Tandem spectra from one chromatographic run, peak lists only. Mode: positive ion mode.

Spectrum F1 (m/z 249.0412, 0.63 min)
72.081:3 101.008:7 119.019:10 129.003:91 131.019:6 141.004:4 143.019:53 147.014:75 153.003:7 155.019:47 159.014:37 161.030:19 167.019:6 171.014:14 173.030:29 177.025:13 183.014:4 184.970:5 185.030:9 189.025:82 191.040:3 201.025:3 203.040:4 207.035:6 219.035:4 221.051:9 231.035:7 249.044:100

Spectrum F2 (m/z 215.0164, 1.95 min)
61.901:3 70.066:10 72.081:6 116.071:12 168.144:5 176.785:4 187.146:5 215.017:100

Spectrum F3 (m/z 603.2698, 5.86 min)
70.066:3 227.059:17 245.070:86 263.081:31 415.165:100

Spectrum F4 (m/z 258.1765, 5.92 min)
167.086:31 168.089:74 169.092:100

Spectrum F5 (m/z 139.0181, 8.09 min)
56.965:100 97.065:3 97.992:8 98.097:2 111.092:2 116.002:3

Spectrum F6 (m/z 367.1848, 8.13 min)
55.055:35 71.086:49 229.075:100 270.789:48 275.201:97 277.032:47 284.094:52 293.213:42 308.233:42

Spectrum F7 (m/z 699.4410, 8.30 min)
229.075:16 247.087:5 333.174:7 351.185:7 353.230:27 369.193:100 387.206:9 699.432:3

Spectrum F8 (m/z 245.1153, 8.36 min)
70.066:6 84.960:6 98.012:4 113.035:8 144.080:13 153.995:9 162.973:7 163.900:5 180.985:9 192.091:10 245.115:100

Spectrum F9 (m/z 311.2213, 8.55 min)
55.055:9 57.070:13 67.055:24 71.086:13 79.055:10 81.070:17 85.065:16 93.070:16 95.086:22 97.101:10 107.086:20 109.101:19 119.086:11 121.102:9 123.081:11 125.097:28 131.086:10 133.102:9 137.097:15 147.117:13 151.112:10 169.123:10 173.133:11 189.113:18 219.091:15 275.202:54 293.212:56 311.219:100

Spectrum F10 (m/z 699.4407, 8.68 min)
211.064:7 229.075:41 243.091:2 247.086:13 257.071:6 258.078:8 281.136:14 333.174:18 351.185:28 353.231:25 369.194:100 387.206:88 410.222:6 699.437:8

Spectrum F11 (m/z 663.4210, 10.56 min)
119.902:2 184.133:2 199.065:3 211.064:14 213.080:32 225.082:3 229.075:100 231.091:15 243.091:20 247.086:37 252.092:4 261.103:5 333.173:16 335.220:54 351.182:68 369.196:85 374.203:3 387.208:6 392.213:10 511.814:2 523.295:6 641.709:2 663.417:9

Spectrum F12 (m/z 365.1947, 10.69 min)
71.086:5 79.950:4 99.081:4 146.192:4 179.105:12 195.100:69 209.024:4 209.115:16 223.095:10 241.105:11 365.193:100

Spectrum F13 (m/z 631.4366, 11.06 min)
105.070:4 174.991:2 185.012:3 189.007:4 317.179:63 335.153:36 335.192:100 353.201:16 358.207:9 376.217:2 595.401:2

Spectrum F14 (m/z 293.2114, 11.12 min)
55.018:24 55.055:30 67.055:28 69.070:16 79.055:36 81.070:31 83.086:14 91.054:18 93.070:38 95.049:17 95.086:20 97.101:20 105.070:23 107.049:16 107.086:33 109.101:17 119.086:24 121.102:24 125.096:65 131.086:18 133.101:26 147.117:23 149.096:21 151.112:22 177.128:16 257.190:18 275.201:100 293.210:62

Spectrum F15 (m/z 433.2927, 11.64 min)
369.241:100 401.267:30 428.022:3 433.293:72

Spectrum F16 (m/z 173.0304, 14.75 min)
72.938:2 90.903:3 99.003:9 104.009:2 113.964:8 122.019:56 130.967:2 131.930:5 131.974:2 132.004:38 148.977:3 149.941:8 149.980:4 150.014:100 173.031:3

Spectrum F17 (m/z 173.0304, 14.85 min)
72.938:2 86.097:2 90.903:3 99.003:9 104.009:2 113.964:10 122.019:52 130.966:2 131.930:4 132.004:39 148.977:3 149.941:8 149.981:3 150.014:100 173.030:2

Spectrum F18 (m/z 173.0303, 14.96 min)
72.938:2 90.903:3 90.948:2 99.003:10 104.009:4 113.964:11 122.019:55 130.967:2 131.930:5 132.004:39 148.977:3 149.941:8 149.981:3 150.014:100

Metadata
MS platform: Q Exactive
Sample: material: Tomato; extract: methanol-water 1:1; method: reverse phase C18, positive ESI, Q Exactive
Study: Burger ingredients common human diet
